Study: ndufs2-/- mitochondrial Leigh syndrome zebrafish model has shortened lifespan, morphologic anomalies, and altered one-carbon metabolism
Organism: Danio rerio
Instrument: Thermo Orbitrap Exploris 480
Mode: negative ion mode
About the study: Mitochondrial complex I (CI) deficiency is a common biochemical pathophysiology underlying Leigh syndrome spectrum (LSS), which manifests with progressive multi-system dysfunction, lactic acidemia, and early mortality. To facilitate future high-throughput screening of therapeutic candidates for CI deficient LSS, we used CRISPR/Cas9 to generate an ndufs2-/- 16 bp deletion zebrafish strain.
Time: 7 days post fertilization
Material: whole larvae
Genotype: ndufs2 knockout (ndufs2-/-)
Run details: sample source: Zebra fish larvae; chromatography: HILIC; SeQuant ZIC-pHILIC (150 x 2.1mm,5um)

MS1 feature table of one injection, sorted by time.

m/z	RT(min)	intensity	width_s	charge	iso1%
287.050	8.32	2.2e5	6	-	-
256.083	8.32	2.0e5	10	-	-
739.218	8.32	1.7e5	6	-	-
216.052	8.32	1.5e5	14	-	-
214.034	8.32	1.4e5	6	-	-
308.085	8.35	1.7e6	9	-	-
443.127	8.35	1.1e6	9	-	-
345.040	8.35	9.1e5	11	1	37
280.061	8.35	6.0e5	10	-	-
510.181	8.35	3.9e5	9	-	-
754.188	8.35	3.6e5	7	-	-
556.151	8.35	3.6e5	7	-	-
732.206	8.35	3.3e5	9	-	-
371.046	8.35	3.1e5	9	-	-
249.062	8.35	3.0e5	11	-	-
154.013	8.35	2.6e5	9	-	-
449.024	8.35	1.8e5	11	-	-
356.999	8.35	1.7e5	10	-	-
105.020	8.35	1.5e5	31	-	-
717.236	8.35	1.4e5	6	-	-
389.058	8.37	1.7e6	10	1	10
571.121	8.37	9.3e5	9	-	-
587.095	8.37	7.1e5	10	-	-
176.045	8.37	6.5e5	10	-	-
352.099	8.37	6.5e5	9	-	-
534.169	8.37	5.0e5	9	-	-
331.163	8.37	5.0e5	10	-	-
358.114	8.37	4.3e5	10	-	-
549.139	8.37	3.9e5	6	-	-
770.162	8.37	3.1e5	7	-	-
710.224	8.37	2.5e5	7	-	-
785.132	8.37	2.5e5	7	-	-
565.113	8.37	2.5e5	6	-	-
273.025	8.37	2.3e5	11	-	-
603.069	8.37	2.0e5	7	-	-
769.159	8.37	1.9e5	7	-	-
374.081	8.37	1.6e5	7	-	-
302.100	8.39	2.1e6	6	-	-
115.015	8.39	1.8e6	11	-	-
158.021	8.39	1.0e6	11	-	-
